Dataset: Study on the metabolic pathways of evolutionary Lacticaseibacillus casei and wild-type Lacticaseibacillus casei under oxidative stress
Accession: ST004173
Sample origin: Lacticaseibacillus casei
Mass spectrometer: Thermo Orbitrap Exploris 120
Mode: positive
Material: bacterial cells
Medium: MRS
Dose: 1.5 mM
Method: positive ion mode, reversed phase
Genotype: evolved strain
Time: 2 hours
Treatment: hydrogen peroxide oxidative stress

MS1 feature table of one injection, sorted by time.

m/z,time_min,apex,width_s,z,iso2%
411.2401,3.82,1.1e7,2,2,-
386.2565,3.82,6.8e6,2,2,-
451.9324,3.82,6.4e6,2,3,-
75.2664,3.82,6.4e6,1,-,-
688.3847,3.82,5.8e6,2,2,-
838.5006,3.82,4.1e6,3,1,-
75.3222,3.82,4.0e6,2,-,-
77.1583,3.82,3.8e6,3,-,-
704.3538,3.82,3.0e6,2,2,-
120.0443,3.82,3.0e6,2,-,-
469.7790,3.82,2.9e6,2,-,-
705.3552,3.82,2.8e6,2,2,-
737.4523,3.82,2.1e6,2,-,-
76.2681,3.82,1.9e6,2,-,-
442.2826,3.82,1.7e6,1,-,-
382.7209,3.82,1.7e6,3,-,-
437.2566,3.82,1.7e6,3,3,-
754.4794,3.83,9.8e6,2,1,12
138.0549,3.83,5.7e6,2,-,-
614.3030,3.83,4.6e6,2,1,-
643.8473,3.83,4.1e6,2,-,-
472.6176,3.83,4.0e6,3,3,-
592.3909,3.83,2.1e6,2,-,-
718.9127,3.83,1.2e7,3,2,-
419.7537,3.83,7.2e6,2,2,-
77.7123,3.83,5.1e6,3,-,-
79.6042,3.83,3.7e6,3,-,-
77.7681,3.83,3.5e6,3,-,-
503.3306,3.83,3.3e6,1,2,-
726.3669,3.83,2.8e6,2,-,-
79.6599,3.83,2.7e6,2,-,-
477.9588,3.83,2.6e6,3,-,-
78.7140,3.83,1.8e6,2,-,-
703.8517,3.83,1.8e6,2,-,-
731.9444,3.83,1.7e6,2,-,-
545.8409,3.83,1.7e6,1,-,-
522.8114,3.84,1.3e7,2,2,-
710.3977,3.84,3.9e6,2,2,-
615.8550,3.84,3.4e6,2,-,-
408.7712,3.84,2.9e6,3,-,-
483.6342,3.84,2.9e6,3,3,-
78.6583,3.84,2.6e6,3,-,-
727.3687,3.84,2.4e6,2,2,-
663.7261,3.84,2.3e6,2,-,-
960.5952,3.84,1.9e6,2,-,-
526.2709,3.84,1.8e6,2,-,-
798.5059,3.84,5.0e6,3,1,-
80.1583,3.84,4.0e6,3,-,-
82.0501,3.84,3.2e6,3,-,-
692.7420,3.84,2.6e6,2,3,-
362.2220,3.84,2.5e6,5,-,-
882.5271,3.84,2.5e6,3,-,-
81.1042,3.84,1.9e6,2,-,-
629.3555,3.84,1.7e6,2,-,-
740.9259,3.85,1.1e7,3,2,-
391.2433,3.85,9.2e6,2,2,-
433.2534,3.85,7.4e6,3,2,-
441.7668,3.85,7.0e6,2,2,-
498.3098,3.85,4.5e6,3,3,-
238.1071,3.85,3.9e6,2,-,-
80.2140,3.85,3.0e6,2,-,-
631.8187,3.85,2.8e6,3,2,-
607.3362,3.85,2.8e6,4,-,-
82.1059,3.85,2.2e6,3,-,-
478.2934,3.85,2.1e6,3,-,-
533.8024,3.85,1.8e6,2,-,-
486.9588,3.85,8.8e6,3,-,-
502.8140,3.85,7.8e6,2,2,-
399.7565,3.85,7.0e6,2,2,-
544.8248,3.85,6.5e6,2,-,-
408.2695,3.85,6.4e6,2,-,-
637.8682,3.85,3.1e6,2,2,-
514.6373,3.85,2.8e6,2,-,-
540.3746,3.85,1.7e6,2,-,-
501.6342,3.86,1.2e7,3,3,-
494.3025,3.86,9.9e6,3,2,-
511.3273,3.86,9.8e6,3,2,-
536.3112,3.86,8.7e6,2,2,-
553.3385,3.86,8.4e6,2,2,-
507.3096,3.86,6.3e6,3,3,-
492.6342,3.86,4.6e6,3,3,-
659.8815,3.86,4.0e6,3,2,-
487.6275,3.86,3.5e6,3,-,-
732.4116,3.86,3.1e6,3,2,-
82.6042,3.86,2.9e6,3,-,-
722.0931,3.86,2.7e6,2,-,-
84.4960,3.86,2.5e6,3,-,-
754.4250,3.86,2.2e6,2,2,-
722.7620,3.86,2.0e6,2,-,-
749.3809,3.86,1.9e6,3,-,-
82.6600,3.86,1.9e6,2,-,-
84.5518,3.86,1.8e6,2,-,-
71.1532,3.86,1.7e6,2,-,-
762.9386,3.86,8.0e6,3,2,-
559.8336,3.86,2.2e6,2,-,-
512.9853,3.87,8.3e6,3,3,-
455.2666,3.87,5.5e6,2,2,-
430.2826,3.87,5.4e6,3,2,-
558.3257,3.87,5.0e6,2,2,-
681.8946,3.87,4.6e6,3,-,-
